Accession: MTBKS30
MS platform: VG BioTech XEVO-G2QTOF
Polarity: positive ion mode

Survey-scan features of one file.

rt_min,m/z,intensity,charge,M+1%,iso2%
3.16,182.987,4.2e2,-,-,-
3.17,658.148,4.0e2,-,-,-
3.17,127.076,3.2e2,-,-,-
3.18,709.208,3.4e2,-,-,-
3.18,128.950,4.8e2,-,-,-
3.19,182.984,3.4e2,-,-,-
3.19,177.055,3.9e2,-,-,-
3.19,658.164,3.8e2,-,-,-
3.20,219.101,7.0e2,-,-,-
3.20,658.150,4.7e2,-,-,-
3.21,158.001,5.6e2,-,-,-
3.21,127.075,4.3e2,-,-,-
3.21,393.051,4.3e2,-,-,-
3.21,594.249,4.2e2,-,-,-
3.21,182.987,3.8e2,-,-,-
3.21,594.255,5.6e2,-,-,-
3.22,707.189,3.5e2,-,-,-
3.22,473.242,3.8e2,-,-,-
3.22,354.094,6.1e2,-,-,-
3.22,594.267,3.4e2,-,-,-
3.23,158.003,4.5e2,-,-,-
3.24,169.976,4.8e2,-,-,-
3.24,674.147,3.7e2,-,-,-
3.24,473.257,3.7e2,-,-,-
3.24,128.951,6.2e2,-,-,-
3.24,171.992,4.0e2,-,-,-
3.24,207.138,6.7e2,-,-,-
3.25,186.956,6.0e2,-,-,-
3.25,164.045,4.2e2,-,-,-
3.25,354.093,4.7e2,-,-,-
3.25,225.148,3.6e2,-,-,-
3.25,182.981,3.1e2,-,-,-
3.26,200.129,7.3e2,1,19,-
3.26,164.039,3.5e2,-,-,-
3.27,441.114,6.8e2,1,41,-
3.27,218.153,3.3e2,-,-,-
3.27,420.186,6.9e2,-,-,-
3.27,473.250,3.3e2,-,-,-
3.27,707.172,4.3e2,1,23,-
3.27,353.085,4.7e2,-,-,-
3.28,218.161,3.5e2,-,-,-
3.28,171.148,3.1e2,-,-,-
3.28,127.076,4.4e2,-,-,-
3.28,199.989,3.5e2,-,-,-
3.28,186.954,4.8e2,-,-,-
3.28,420.195,3.6e2,-,-,-
3.28,456.070,3.1e2,-,-,-
3.29,171.993,4.5e2,-,-,-
3.29,165.054,3.6e2,-,-,-
3.30,325.140,5.3e2,-,-,-
3.30,707.178,3.1e2,-,-,-
3.30,177.055,4.6e2,-,-,-
3.30,420.188,4.1e2,-,-,-
3.30,658.162,3.5e2,-,-,-
3.30,405.169,4.0e2,-,-,-
3.30,186.957,7.0e2,-,-,-
3.30,164.038,3.4e2,-,-,-
3.31,147.044,4.3e2,-,-,-
3.31,171.989,3.1e2,-,-,-
3.31,141.957,3.6e2,-,-,-
3.32,111.020,6.1e2,-,-,-
3.32,325.142,4.0e2,-,-,-
3.32,472.244,3.8e2,-,-,-
3.33,113.963,3.4e2,-,-,-
3.33,217.097,5.0e2,-,-,-
3.33,158.002,4.9e2,-,-,-
3.33,154.989,3.2e2,-,-,-
3.34,291.173,8.1e2,-,-,-
3.34,225.076,7.6e2,-,-,-
3.34,217.099,3.3e2,-,-,-
3.34,182.986,3.2e2,-,-,-
3.35,169.976,5.0e2,-,-,-
3.35,395.066,3.4e2,-,-,-
3.36,182.984,4.2e2,-,-,-
3.37,370.120,3.5e2,-,-,-
3.37,127.075,3.1e2,-,-,-
3.37,202.953,3.1e2,-,-,-
3.38,709.190,3.5e2,-,-,-
3.38,707.194,3.5e2,-,-,-
3.38,180.034,4.8e2,-,-,-
3.38,270.006,3.9e2,-,-,-
3.39,288.018,4.0e2,-,-,-
3.39,186.953,3.5e2,-,-,-
3.39,762.111,7.5e2,-,-,-
3.39,400.154,4.3e2,-,-,-
3.39,1115.192,4.4e2,1,85,-
3.39,409.020,3.4e2,-,-,-
3.39,408.012,6.9e2,-,-,-
3.39,377.084,3.1e2,-,-,-
3.40,139.038,7.5e2,-,-,-
3.40,762.098,6.9e2,-,-,-
3.40,515.115,4.6e2,1,22,-
3.40,707.185,4.5e2,-,-,-
3.40,145.028,4.3e2,-,-,-
3.40,559.608,3.8e2,1,47,-
3.40,161.023,3.1e2,-,-,-
3.40,761.085,5.6e2,-,-,-
3.40,601.079,3.6e2,-,-,-
3.40,209.154,6.7e2,-,-,-
3.40,560.110,5.1e2,2,35,-
3.40,761.114,4.2e2,-,-,-
3.40,177.017,3.4e2,-,-,-
3.40,658.144,3.4e2,-,-,-
3.40,394.060,3.2e2,-,-,-
3.40,601.086,3.1e2,1,30,-
3.40,761.098,8.8e2,-,-,-
3.40,1116.221,3.3e2,1,68,71
3.40,551.124,3.2e2,2,46,-
3.40,707.173,4.1e2,1,50,-
3.40,111.043,6.1e2,-,-,-
3.40,129.054,5.9e2,-,-,-
3.40,375.068,4.4e2,-,-,-
3.41,559.106,7.1e2,-,-,-
3.41,200.129,4.7e2,-,-,-
3.41,400.157,5.6e2,-,-,-
3.41,195.029,3.6e2,-,-,-
3.41,217.540,3.2e2,-,-,-
3.41,369.080,3.7e2,-,-,-
3.41,111.019,4.6e2,-,-,-
3.41,392.039,4.0e2,-,-,-
3.42,399.147,3.2e2,-,-,-
3.42,707.185,3.7e2,-,-,-
3.42,177.018,3.6e2,-,-,-
3.43,761.114,3.1e2,-,-,-
3.43,762.103,3.4e2,-,-,-
3.44,341.130,4.7e2,-,-,-
3.44,175.074,3.2e2,-,-,-
3.44,158.000,3.4e2,-,-,-
3.44,449.043,8.3e2,-,-,-
3.44,207.065,4.2e2,-,-,-
3.44,242.166,6.3e2,-,-,-
3.45,341.136,8.4e2,1,30,-
3.45,177.055,7.0e2,-,-,-
3.45,169.977,4.7e2,-,-,-
3.45,140.106,6.9e2,-,-,-
3.45,341.141,6.5e2,-,-,-
3.45,186.956,5.7e2,-,-,-
3.45,189.123,4.0e2,-,-,-
3.46,110.017,4.4e2,-,-,-
3.46,182.986,3.6e2,-,-,-
3.46,149.097,5.4e2,-,-,-
3.46,435.163,3.3e2,-,-,-
3.47,208.140,8.4e2,-,-,-
3.47,436.111,3.8e2,-,-,-
3.47,387.199,5.2e2,1,29,-
3.47,127.074,3.8e2,-,-,-
3.47,440.114,3.1e2,1,28,-
3.47,226.144,8.7e2,1,20,-
3.47,177.052,4.9e2,-,-,-
3.48,163.111,3.8e2,-,-,-
3.48,161.132,4.7e2,-,-,-
3.48,425.156,6.1e2,-,-,-
3.48,436.102,3.8e2,-,-,-
3.49,225.148,6.7e2,-,-,-
3.49,421.148,4.7e2,-,-,-
3.49,400.216,4.4e2,-,-,-
3.49,135.116,4.1e2,-,-,-
3.49,158.000,3.5e2,-,-,-
3.49,161.128,3.4e2,-,-,-
3.49,149.095,5.9e2,-,-,-
3.49,164.039,3.5e2,-,-,-
3.49,353.087,4.3e2,-,-,-
3.49,432.269,3.3e2,-,-,-
3.50,353.092,3.7e2,-,-,-
3.51,459.207,3.4e2,-,-,-
3.51,148.047,7.5e2,-,-,-
3.51,215.071,4.1e2,-,-,-
3.51,215.075,4.2e2,-,-,-
3.51,377.064,4.2e2,-,-,-
3.52,141.958,4.0e2,-,-,-
3.52,353.080,3.9e2,-,-,-
3.52,197.119,3.2e2,-,-,-
3.52,609.175,3.4e2,-,-,-
3.53,158.003,5.4e2,-,-,-
3.54,186.957,6.7e2,-,-,-
3.54,377.060,3.6e2,-,-,-
3.54,197.116,5.9e2,-,-,-
3.54,627.190,3.3e2,-,-,-
3.55,359.169,3.5e2,-,-,-
3.55,183.101,3.4e2,-,-,-
3.55,609.155,4.9e2,-,-,-
3.55,237.188,4.9e2,-,-,-
3.56,158.000,5.3e2,-,-,-
3.56,355.105,5.0e2,-,-,-
3.56,233.080,3.6e2,-,-,-
3.56,197.117,3.6e2,-,-,-
3.56,627.180,3.5e2,-,-,-
3.57,128.950,7.7e2,-,-,-
3.57,216.123,5.3e2,-,-,-
3.58,186.956,6.2e2,-,-,-
3.58,113.963,3.3e2,-,-,-
3.59,345.132,3.7e2,-,-,-
3.59,355.100,4.1e2,-,-,-
3.60,171.992,3.8e2,-,-,-
3.61,355.106,3.1e2,-,-,-
3.61,147.047,3.2e2,-,-,-
3.62,355.102,3.6e2,-,-,-
3.63,141.958,3.6e2,-,-,-
3.64,154.989,3.5e2,-,-,-
3.64,182.987,3.4e2,-,-,-
3.64,155.107,3.3e2,-,-,-
3.64,130.007,3.2e2,-,-,-
3.64,195.101,4.6e2,-,-,-
3.64,195.104,3.4e2,-,-,-
3.67,210.147,5.8e2,-,-,-
3.68,235.179,6.4e2,-,-,-
3.68,933.240,4.4e2,-,-,-
3.69,186.958,5.8e2,-,-,-
3.69,337.144,6.1e2,-,-,-
3.69,169.977,5.3e2,-,-,-
3.69,369.117,5.0e2,-,-,-
3.69,369.125,4.0e2,-,-,-
3.69,182.985,3.7e2,-,-,-
3.70,158.002,5.9e2,-,-,-
3.70,337.149,4.5e2,-,-,-
3.70,178.057,3.4e2,-,-,-
3.70,163.039,8.0e2,-,-,-
3.71,89.508,3.4e2,-,-,-
3.71,202.951,3.3e2,-,-,-
3.71,934.271,3.2e2,-,-,-
3.71,112.017,3.8e2,-,-,-
3.72,934.217,3.6e2,-,-,-
3.73,934.281,3.7e2,-,-,-
3.73,182.983,3.4e2,-,-,-
3.73,186.956,6.2e2,-,-,-
3.74,611.162,5.0e2,-,-,-
3.74,611.169,4.9e2,-,-,-
3.75,520.326,3.4e2,-,-,-
3.75,171.992,4.6e2,-,-,-
3.75,935.255,3.6e2,-,-,-
3.75,917.270,3.9e2,-,-,-
3.75,391.082,3.7e2,-,-,-
3.76,934.265,7.6e2,1,40,-
3.77,916.233,7.4e2,1,90,-
3.77,355.102,3.4e2,-,-,-
3.77,433.145,4.0e2,-,-,-
3.77,137.096,3.8e2,-,-,-
3.78,433.156,3.1e2,-,-,-
3.78,148.046,6.9e2,-,-,-
3.78,918.250,3.4e2,-,-,-
3.79,377.062,7.5e2,1,17,-
3.79,412.219,5.9e2,1,13,-
3.79,199.988,3.3e2,-,-,-
3.79,433.149,4.2e2,-,-,-
3.79,933.291,3.9e2,-,-,-
3.80,377.064,8.7e2,-,-,-
3.80,182.985,3.1e2,-,-,-
3.80,165.054,5.2e2,-,-,-
3.80,171.993,4.0e2,-,-,-
3.81,916.231,5.6e2,1,50,-
3.81,355.099,3.1e2,-,-,-
3.81,158.003,5.5e2,-,-,-
3.81,651.220,3.5e2,-,-,-
3.81,377.057,4.2e2,-,-,-
3.82,917.250,4.5e2,1,40,-
3.82,916.224,3.4e2,-,-,-
3.82,197.117,5.8e2,-,-,-
3.82,359.171,4.1e2,1,20,-
3.83,932.237,4.5e2,-,-,-
3.84,916.261,4.2e2,1,50,-
3.84,141.959,4.0e2,-,-,-
3.84,517.130,3.9e2,-,-,-
3.85,651.225,4.1e2,-,-,-
3.85,209.152,3.8e2,-,-,-
3.85,199.986,3.3e2,-,-,-
3.85,648.219,5.8e2,-,-,-
3.85,284.128,4.7e2,-,-,-
3.86,932.246,3.3e2,1,80,-
3.86,650.201,3.3e2,-,-,-
3.87,163.043,4.8e2,-,-,-
3.87,916.232,3.6e2,1,31,-
3.87,112.018,3.4e2,-,-,-
3.88,650.217,3.5e2,1,43,-
3.88,147.046,4.0e2,-,-,-
3.89,225.148,8.8e2,-,-,-
3.89,632.216,4.6e2,-,-,-
3.89,130.969,4.9e2,-,-,-
3.89,141.956,3.4e2,-,-,-
3.90,648.200,5.5e2,-,-,-
3.90,314.143,3.7e2,-,-,-
3.91,460.187,3.2e2,-,-,-
3.92,628.168,4.2e2,-,-,-
3.92,628.179,7.2e2,-,-,-
3.92,169.975,4.9e2,-,-,-
3.92,581.175,4.6e2,-,-,-
3.92,191.144,4.1e2,-,-,-
3.92,301.030,3.1e2,-,-,-
3.93,465.192,6.3e2,-,-,-
3.93,483.200,4.5e2,-,-,-
3.93,158.004,4.2e2,-,-,-
3.93,304.053,4.0e2,-,-,-
3.93,163.040,5.3e2,-,-,-
3.93,613.167,3.7e2,-,-,-
3.93,314.134,3.6e2,-,-,-
3.93,314.139,5.7e2,-,-,-
3.93,182.986,3.7e2,-,-,-
3.93,581.166,5.4e2,1,50,-
3.93,128.953,3.4e2,-,-,-
3.95,209.153,5.4e2,-,-,-
3.95,158.001,4.7e2,-,-,-
3.95,191.142,6.5e2,-,-,-
3.96,163.132,4.4e2,-,-,-
3.96,163.040,5.4e2,-,-,-
3.96,182.988,4.0e2,-,-,-
3.97,171.992,3.8e2,-,-,-
3.97,133.100,3.6e2,-,-,-
3.97,169.977,6.1e2,-,-,-
3.97,303.046,3.2e2,-,-,-
3.98,112.016,3.1e2,-,-,-
3.98,154.991,3.1e2,-,-,-
3.98,611.179,3.8e2,-,-,-
3.98,186.958,6.6e2,-,-,-
4.00,141.957,3.2e2,-,-,-
4.00,191.146,3.5e2,-,-,-
4.01,206.082,3.3e2,-,-,-
4.01,219.099,3.6e2,-,-,-
4.01,219.103,3.4e2,-,-,-
4.01,209.154,4.1e2,-,-,-
4.02,581.148,7.3e2,-,-,-
4.02,110.020,8.4e2,-,-,-
4.02,199.989,4.0e2,-,-,-
4.02,186.957,6.7e2,-,-,-
4.02,112.018,3.4e2,-,-,-
4.02,836.289,5.6e2,-,-,-
4.05,163.037,4.9e2,-,-,-
4.05,169.979,4.2e2,-,-,-
4.06,171.991,3.2e2,-,-,-
4.06,301.029,4.2e2,-,-,-
4.07,272.541,3.6e2,-,-,-
4.07,503.058,4.7e2,1,30,-
4.07,518.016,5.4e2,1,43,-
4.07,112.017,3.7e2,-,-,-
4.07,484.084,3.5e2,-,-,-
4.07,163.041,3.7e2,-,-,-
4.08,302.042,7.8e2,-,-,-
4.08,518.012,5.8e2,1,40,-
4.08,272.545,4.3e2,-,-,-
4.08,450.104,6.1e2,-,-,-
4.08,289.071,4.7e2,-,-,-
4.09,451.121,5.8e2,-,-,-
4.09,186.954,3.3e2,-,-,-
4.10,209.153,3.4e2,-,-,-
4.10,171.995,3.1e2,-,-,-
4.10,448.099,6.3e2,-,-,-
4.10,447.091,4.1e2,-,-,-
4.10,518.018,3.5e2,-,-,-
4.11,288.058,7.4e2,-,-,-
4.11,171.991,3.3e2,-,-,-
4.11,452.118,4.7e2,-,-,-
4.12,897.206,7.5e2,1,49,13
4.12,191.143,3.8e2,-,-,-
4.12,897.190,4.9e2,-,-,-
4.12,897.219,6.2e2,-,-,-
4.12,447.096,4.1e2,-,-,-
4.13,897.207,6.5e2,-,-,-
4.13,755.424,3.6e2,-,-,-
4.14,163.038,4.1e2,-,-,-
4.14,158.002,5.5e2,-,-,-
4.15,182.987,3.5e2,-,-,-
4.16,839.287,3.2e2,-,-,-
4.17,186.955,5.3e2,-,-,-
4.19,169.977,5.1e2,-,-,-
4.19,757.420,3.9e2,-,-,-
4.19,315.133,5.2e2,-,-,-
4.19,595.181,4.6e2,-,-,-
4.19,821.291,3.6e2,1,37,-
4.19,757.447,3.6e2,-,-,-
4.20,435.364,3.1e2,-,-,-
4.20,595.171,6.4e2,-,-,-
4.20,141.959,3.2e2,-,-,-
4.20,920.531,4.3e2,-,-,-
4.21,128.950,4.9e2,-,-,-
4.21,834.268,5.0e2,-,-,-
4.21,112.017,4.3e2,-,-,-
4.22,147.930,3.1e2,-,-,-
4.22,111.020,8.5e2,-,-,-
4.24,552.104,6.0e2,-,-,-
4.24,301.030,4.3e2,-,-,-
4.24,171.992,4.2e2,-,-,-
4.24,652.236,4.2e2,-,-,-
4.25,625.165,3.7e2,-,-,-
4.25,141.089,3.2e2,-,-,-
4.25,890.548,5.5e2,-,-,-
4.25,293.122,3.5e2,-,-,-
4.26,128.947,4.2e2,-,-,-
4.26,158.001,5.5e2,-,-,-
4.26,450.110,3.3e2,-,-,-
4.26,652.249,3.4e2,-,-,-
4.26,632.216,3.2e2,-,-,-
4.27,890.526,6.6e2,1,23,-
4.27,303.053,5.3e2,-,-,-
4.27,169.976,5.0e2,-,-,-
4.27,293.121,4.0e2,-,-,-
4.27,611.168,3.2e2,-,-,-
4.28,743.472,3.9e2,-,-,-
4.28,435.366,7.9e2,-,-,-
4.28,109.101,4.0e2,-,-,-
4.28,629.173,5.3e2,-,-,-
4.28,597.412,4.7e2,-,-,-
4.28,303.045,3.5e2,-,-,-
